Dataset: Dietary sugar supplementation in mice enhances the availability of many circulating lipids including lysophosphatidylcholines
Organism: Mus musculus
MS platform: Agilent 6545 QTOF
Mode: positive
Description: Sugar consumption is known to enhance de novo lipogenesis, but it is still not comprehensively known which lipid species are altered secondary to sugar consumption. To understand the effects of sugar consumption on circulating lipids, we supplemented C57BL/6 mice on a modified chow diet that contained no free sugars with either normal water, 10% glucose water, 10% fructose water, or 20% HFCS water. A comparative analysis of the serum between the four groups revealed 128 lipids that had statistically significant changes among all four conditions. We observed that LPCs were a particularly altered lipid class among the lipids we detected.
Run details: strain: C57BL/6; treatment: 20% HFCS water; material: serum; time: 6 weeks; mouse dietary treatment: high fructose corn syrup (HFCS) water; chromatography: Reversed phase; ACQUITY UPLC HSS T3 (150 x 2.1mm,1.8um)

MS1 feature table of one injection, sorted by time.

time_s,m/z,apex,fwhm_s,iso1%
1157,680.5,3.7e2,14,-
1157,892.5,3.2e2,5,-
1158,779.8,2.1e3,3,52
1158,818.6,1.2e3,7,60
1158,850.6,8.4e2,7,57
1158,828.7,4.9e2,6,-
1158,792.6,8.8e2,3,-
1159,828.6,1.5e3,6,-
1159,741.6,8.0e2,7,-
1159,824.7,6.1e2,7,-
1159,851.6,3.6e2,9,-
1160,936.6,3.2e2,4,-
1160,742.6,3.1e2,3,-
1161,788.6,5.3e2,9,-
1161,748.5,3.2e2,11,-
1162,528.4,4.3e2,26,-
1163,388.4,1.0e3,4,-
1165,893.6,3.2e2,5,-
1166,802.6,8.8e2,5,-
1166,920.6,4.1e2,7,-
1166,780.8,3.8e2,3,-
1166,840.7,3.7e2,5,-
1166,787.7,5.6e2,2,-
1166,892.5,4.0e2,73,-
1166,675.6,3.8e2,3,-
1166,824.7,3.7e2,7,77
1166,534.5,3.6e2,5,-
1166,766.6,3.6e2,3,-
1167,283.3,7.1e2,15,-
1167,780.6,1.4e3,7,56
1167,903.7,6.3e2,8,-
1168,848.7,6.3e2,7,76
1168,837.7,5.4e2,7,-
1168,803.6,4.3e2,5,-
1168,664.6,3.4e2,3,-
1169,787.7,1.2e3,7,50
1169,790.6,4.3e2,8,-
1169,823.6,5.9e2,6,-
1169,809.7,4.9e2,8,-
1170,548.5,6.0e2,5,-
1170,732.6,5.5e2,7,73
1171,822.6,1.0e3,7,-
1171,603.5,3.8e2,5,-
1171,818.7,5.1e2,8,-
1172,766.6,3.7e2,12,-
1172,549.4,4.3e2,6,-
1172,754.6,3.5e2,5,-
1173,429.4,9.7e2,6,-
1174,430.4,5.7e2,7,-
1174,743.6,4.3e2,19,-
1174,288.9,3.3e2,11,-
1175,854.7,4.9e2,4,-
1175,808.6,3.8e2,6,-
1176,826.6,6.3e2,5,60
1176,816.7,5.2e2,18,-
1177,804.6,1.2e3,6,44
1178,577.4,5.7e2,5,-
1178,369.4,5.1e2,11,-
1179,283.3,6.8e2,8,-
1179,649.5,3.4e2,4,-
1180,810.6,3.4e2,13,-
1181,470.4,4.4e2,6,-
1181,662.6,3.5e2,5,-
1183,592.5,4.8e2,6,-
1183,917.6,5.3e2,5,74
1183,586.5,4.1e2,3,-
1183,704.5,3.7e2,21,-
1184,901.7,4.6e2,5,-
1184,848.6,1.3e3,6,59
1184,591.5,1.1e3,5,-
1184,766.6,3.3e2,16,-
1185,911.8,5.9e2,6,54
1185,788.6,3.3e2,9,-
1185,792.7,1.3e3,6,53
1185,900.7,9.1e2,6,-
1185,890.6,4.7e2,6,-
1185,630.6,4.0e2,4,-
1186,897.8,1.1e3,6,59
1186,758.6,5.8e2,6,-
1186,648.6,3.9e2,6,-
1186,780.6,3.5e2,5,-
1186,891.6,4.5e2,6,65
1187,822.6,6.8e2,6,59
1187,871.8,6.4e2,5,63
1187,766.7,9.1e2,5,54
1187,429.4,5.8e2,10,-
1187,874.6,4.3e2,6,-
1188,445.4,2.1e3,5,28
1189,484.4,4.2e2,32,-
1189,838.7,3.9e2,4,-
1189,633.5,9.1e2,6,57
1189,577.5,8.2e2,6,-
1189,430.4,5.7e2,7,-
1189,741.5,4.8e2,6,-
1189,816.7,3.7e2,3,-
1190,667.5,5.7e2,6,-
1190,313.3,3.9e2,5,-
1192,529.5,5.2e2,6,-
1193,620.6,7.9e2,6,-
1193,440.4,3.3e2,11,-
1194,684.2,9.0e2,5,-
1194,686.2,4.4e2,6,-
1194,748.5,3.6e2,6,-
1194,659.5,1.9e3,5,53
1194,711.5,5.6e2,6,-
1194,634.6,4.6e2,4,-
1194,1264.1,4.3e2,4,109
1195,621.6,4.0e2,5,-
1195,283.3,6.6e2,12,-
1196,603.5,1.9e3,4,37
1198,284.3,3.5e2,7,-
1198,599.4,3.4e2,3,-
1198,801.7,5.9e2,8,-
1198,616.6,5.8e2,5,-
1198,704.5,5.0e2,18,-
1198,664.5,4.0e2,11,-
1198,576.6,3.9e2,3,-
1198,242.9,3.8e2,14,-
1198,632.6,3.7e2,5,-
1198,620.6,3.6e2,4,-
1198,741.5,3.4e2,4,-
1199,594.6,5.5e2,5,-
1199,576.5,6.0e2,9,-
1199,642.6,4.2e2,15,-
1199,168.1,3.2e2,2,-
1200,604.6,6.1e2,6,-
1200,205.1,2.1e3,5,-
1200,150.1,8.9e2,7,-
1200,802.7,3.4e2,5,-
1201,167.1,2.0e3,6,-
1201,575.5,1.6e3,8,-
1201,618.6,1.0e3,6,52
1201,804.5,5.5e2,150,-
1201,590.5,4.8e2,4,-
1201,589.5,3.6e2,7,-
1201,220.2,7.1e2,6,-
1201,936.6,3.4e2,12,-
1202,736.6,8.0e2,5,-
1202,716.4,3.7e2,28,-
1204,748.5,3.4e2,4,-
1204,669.6,3.1e2,5,-
1204,369.4,1.5e3,10,-
1204,834.7,3.6e2,5,-
1205,558.5,8.7e2,7,43
1205,529.5,4.6e2,5,-
1205,628.6,6.3e2,5,55
1206,563.4,1.9e3,7,38
1206,216.9,3.5e2,10,-
1206,668.6,8.8e2,5,-
1206,646.6,4.6e2,4,-
1207,370.4,5.1e2,15,-
1207,220.9,4.3e2,38,-
1207,242.9,3.7e2,6,-
1208,669.6,4.8e2,5,-
1208,579.4,3.6e2,6,-
1210,820.7,1.2e3,3,-
1214,836.6,4.8e2,5,-
1214,780.7,4.0e2,6,-
1215,852.7,3.5e2,4,-
1218,283.3,7.4e2,23,-
1223,1079.9,1.3e3,5,65
1223,688.6,7.3e2,6,56
1223,666.6,4.5e2,6,-
1223,662.6,4.3e2,5,-
1223,259.2,3.9e2,5,-
1223,216.9,3.4e2,3,-
1223,551.4,4.8e2,5,-
1223,640.6,3.2e2,6,-
1224,221.1,4.6e2,3,-
1224,769.6,4.0e2,6,-
1224,766.6,3.4e2,3,-
1225,850.7,4.2e2,6,-
1225,760.6,5.4e2,3,-
1225,766.6,4.1e2,2,-
1226,656.6,4.3e2,3,-
1226,782.6,3.4e2,2,-
1227,815.7,8.1e2,7,57
1227,771.6,7.5e2,8,56
1227,694.7,7.7e2,6,55
1228,593.6,1.1e3,7,46
1228,760.6,5.8e2,4,-
1228,484.4,4.9e2,46,-
1228,837.7,4.5e2,7,-
1228,680.7,1.6e3,5,47
1228,615.6,1.1e3,5,46
1228,617.5,4.9e2,6,-
1228,369.4,4.5e2,9,-
1228,748.5,3.9e2,7,-
1229,766.7,3.7e2,4,-
1229,797.6,4.9e2,10,-
1229,678.5,4.3e2,5,-
1231,798.6,3.4e2,3,-
1231,288.9,4.3e2,19,-
1233,716.4,4.1e2,28,-
1233,220.9,4.0e2,6,-
1233,792.6,4.2e2,12,-
1233,678.5,3.3e2,2,-
1235,671.5,1.8e3,5,41
1235,666.6,6.6e2,5,45
1235,687.5,4.6e2,5,-
1235,473.4,4.6e2,5,-
1236,663.5,3.9e2,42,-
1236,677.5,9.4e2,11,51
1236,672.6,3.7e2,6,70
1237,615.6,3.1e2,4,-
1238,794.7,5.4e2,6,73
1238,892.5,3.7e2,12,-
1239,619.5,1.9e3,5,40
1239,614.6,4.9e2,6,-
1239,635.5,3.2e2,4,-
1239,579.5,4.4e2,3,-
1239,899.8,4.4e2,6,63
1240,593.5,6.6e2,6,-
1240,658.6,5.8e2,7,65
1240,850.7,5.8e2,5,46
1240,902.7,4.8e2,5,-
1240,837.7,3.8e2,5,-
1241,824.6,4.2e2,4,-
1241,429.4,3.6e2,4,-
1242,802.6,8.7e2,5,65
1242,661.5,3.7e2,6,-
1243,645.5,1.6e3,5,41
1244,640.6,6.2e2,6,-
1245,627.5,3.9e2,10,-
1246,785.2,5.8e2,3,65
1246,671.6,5.3e2,6,70
1246,727.6,4.1e2,3,-
1246,700.4,3.5e2,4,-
1246,716.4,3.5e2,9,-
1246,704.5,4.5e2,64,-
1246,220.9,4.4e2,11,-
1246,288.9,3.6e2,7,-
1247,748.5,3.6e2,13,-
1247,687.6,3.8e2,2,-
1248,749.7,1.5e3,3,-
1248,1319.2,3.2e2,4,-
1248,778.6,3.6e2,5,-
1249,749.8,1.8e3,3,63
1249,686.6,8.5e2,6,52
1249,692.7,4.1e2,5,-
1249,936.6,3.1e2,4,-
1250,676.6,6.2e2,5,-
1250,654.6,4.9e2,5,-
1250,748.5,3.2e2,2,-
1251,622.6,1.9e3,6,51
1251,709.7,1.1e3,5,69
1252,604.6,8.7e2,5,51
1252,727.6,6.8e2,7,-
1252,723.7,5.3e2,4,-
1254,848.7,3.6e2,3,-
1256,703.6,8.3e2,11,-
1256,216.9,3.4e2,3,-
1256,768.7,5.3e2,9,-
1256,624.6,4.6e2,13,-
1256,698.6,4.1e2,8,-
1257,629.5,6.5e2,13,-
1257,529.5,3.8e2,3,-
1257,704.6,4.6e2,9,-
1259,576.5,9.2e2,6,40
1260,242.9,3.3e2,4,-
1260,597.5,4.5e2,4,-
1260,284.3,3.3e2,3,-
1260,648.6,3.2e2,2,-
1261,820.6,3.6e2,6,-
1261,626.6,3.4e2,2,-
1262,848.7,5.7e2,6,58
1263,752.6,5.3e2,12,-
1264,744.5,4.4e2,24,-
1264,227.0,6.5e2,53,-
1265,705.5,1.8e3,13,51
1265,743.5,4.2e2,10,-
1265,678.5,3.5e2,5,-
1265,820.6,5.7e2,4,-
1266,727.5,1.9e3,13,47
1266,722.5,9.5e2,13,53
1267,672.6,9.8e2,5,50
1267,650.6,7.4e2,5,57
1267,288.9,4.0e2,28,-
1267,820.6,6.3e2,3,-
1268,778.6,3.6e2,13,-
1268,936.6,3.6e2,14,-
1269,795.6,3.7e2,13,-
1269,624.6,5.4e2,8,-
1270,808.6,1.4e3,12,-
1270,646.6,4.5e2,5,-
1272,216.9,4.3e2,14,-
1273,728.6,1.0e3,7,37
1273,749.5,1.5e3,7,-
1273,782.7,3.7e2,4,-
1274,690.6,5.4e2,4,-
1274,668.7,4.6e2,5,-
1274,727.6,1.7e3,7,-
1274,744.6,1.1e3,5,57
1274,716.4,3.8e2,22,-
1275,636.6,1.9e3,6,62
1275,737.8,5.1e2,6,-
1276,723.7,1.7e3,5,50
1276,820.6,9.4e2,7,-
1277,618.6,8.5e2,6,51
1277,738.8,3.2e2,3,-
1277,892.5,4.0e2,94,-
1277,766.5,3.9e2,10,-
1279,766.7,1.8e3,6,54
1279,792.6,1.1e3,4,-
1279,719.5,3.7e2,9,-
1279,701.5,1.2e3,6,45
1279,283.3,8.0e2,57,-
1279,705.6,7.3e2,8,-
1279,765.6,5.4e2,33,-
1279,782.7,4.1e2,6,-
1279,748.5,4.0e2,28,-
1280,820.6,1.3e3,4,60
1280,369.4,1.1e3,6,29
1280,768.7,1.0e3,6,-
1280,780.7,7.7e2,6,63
1280,703.6,1.4e3,8,46
1281,283.3,8.1e2,4,-
1281,293.2,4.6e2,5,-
1282,429.4,4.6e2,14,-
1282,663.5,3.9e2,14,-
1282,698.6,3.8e2,5,-
1282,820.6,1.1e3,8,-
1283,700.6,3.7e2,9,-
1284,440.4,3.2e2,3,-
1285,647.6,1.3e3,5,42
1285,705.6,8.5e2,3,-
1286,748.5,3.9e2,22,-
1286,288.9,3.7e2,9,-
1286,220.9,3.2e2,10,-
1287,641.5,1.6e3,5,28
1287,529.5,1.6e3,5,45
1287,657.5,7.0e2,5,-
1287,545.5,4.9e2,5,-
1288,642.5,5.8e2,6,-
1291,638.6,3.2e2,5,-
1292,671.5,4.2e2,3,-
1292,660.6,3.9e2,3,-
1293,672.6,8.5e2,5,-
1294,216.9,4.1e2,28,-
1295,709.6,4.0e2,10,-
1297,820.6,3.3e2,4,-
1298,751.8,1.2e3,5,62
1298,283.3,8.0e2,28,-
1298,688.6,6.0e2,5,-
1298,632.6,1.7e3,5,55
1298,605.5,4.3e2,7,-
1299,936.6,3.5e2,5,-
1299,284.3,3.1e2,4,-
1300,529.5,3.7e2,5,-
1301,631.6,1.1e3,13,51
1304,284.3,3.4e2,3,-
1306,383.3,4.3e2,5,-
1306,780.7,3.7e2,3,-
1306,702.6,3.5e2,3,-
1307,752.6,3.2e2,15,-
1307,766.7,7.8e2,5,58
1307,701.5,4.5e2,6,-
1307,716.4,4.2e2,31,-
1307,696.6,3.4e2,5,-
1310,657.6,5.1e2,11,-
1313,695.6,3.6e2,6,-
1314,783.6,5.0e2,8,68
1314,674.6,4.3e2,4,-
1315,652.7,4.1e2,4,-
1318,338.3,5.9e2,109,-
1319,751.8,3.3e2,3,-
1319,686.6,5.5e2,13,59
1319,664.7,3.9e2,3,-
1320,848.5,4.8e2,229,-
1321,672.5,4.2e2,4,-
1321,776.7,6.2e2,4,-
1323,777.7,4.9e2,9,-
1323,671.6,1.1e3,8,-
1323,748.5,3.7e2,19,-
1324,727.5,5.7e2,11,-
1325,776.7,7.2e2,7,-
1325,383.3,4.9e2,6,-
1326,369.4,1.3e3,10,33
1327,367.3,4.5e2,17,-
1328,798.7,5.5e2,5,-
1328,733.6,4.2e2,7,-
1331,762.7,4.0e2,4,-
1332,724.7,4.1e2,4,-
1332,766.6,3.3e2,3,-
1333,633.6,5.8e2,11,-
1333,529.5,4.5e2,3,-
1334,760.5,5.1e2,185,-
1334,685.6,3.9e2,3,-
1335,687.6,1.5e3,10,56
1335,637.6,3.5e2,6,-
1336,752.7,4.0e2,4,-
1336,284.3,3.9e2,5,-
1336,659.6,9.6e2,14,47
1336,283.3,9.4e2,31,-
1337,757.6,1.2e3,6,52
1338,679.6,2.0e3,5,47
1338,971.7,6.8e2,13,91
1338,774.7,5.8e2,2,-
1338,854.7,4.0e2,5,-
1339,795.6,1.5e3,5,61
